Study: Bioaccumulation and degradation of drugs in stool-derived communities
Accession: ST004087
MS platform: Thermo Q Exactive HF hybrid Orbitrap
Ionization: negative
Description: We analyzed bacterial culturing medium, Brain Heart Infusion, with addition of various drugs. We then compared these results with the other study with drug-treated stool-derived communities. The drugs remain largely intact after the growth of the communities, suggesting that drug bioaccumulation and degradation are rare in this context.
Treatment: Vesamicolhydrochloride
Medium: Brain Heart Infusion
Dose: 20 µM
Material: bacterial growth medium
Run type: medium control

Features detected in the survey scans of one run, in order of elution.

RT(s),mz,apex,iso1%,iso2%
54,237.035,1.5e5,-,-
54,242.193,1.4e5,-,-
54,141.018,1.4e5,-,-
54,235.072,1.3e5,-,-
55,275.104,1.4e6,-,-
55,260.104,1.3e6,18,-
55,482.263,1.0e6,27,-
55,505.230,1.0e6,34,-
55,143.034,7.9e5,-,-
55,60.280,5.6e5,-,-
55,277.096,5.3e5,-,-
55,514.231,5.0e5,35,-
55,80.964,4.0e5,-,-
55,248.078,3.5e5,-,-
55,301.083,3.3e5,-,-
55,204.087,2.9e5,-,-
55,223.020,2.8e5,-,-
55,517.231,2.5e5,-,-
55,226.109,1.8e5,-,-
55,227.104,1.7e5,-,-
55,209.066,1.7e5,-,-
55,279.093,1.7e5,-,-
55,170.082,1.5e5,-,-
55,273.055,1.4e5,-,-
55,205.029,1.4e5,-,-
55,331.115,1.3e6,-,-
55,186.040,1.2e6,-,-
55,190.076,1.1e6,-,-
55,158.045,9.7e5,-,-
55,219.077,9.0e5,10,-
55,263.104,6.1e5,18,-
55,287.125,5.6e5,-,-
55,60.279,5.6e5,-,-
55,197.129,5.4e5,-,-
55,247.099,5.4e5,-,-
55,140.035,4.6e5,-,-
55,271.096,4.5e5,-,-
55,386.157,3.3e5,-,-
55,114.055,3.3e5,-,-
55,181.098,3.2e5,-,-
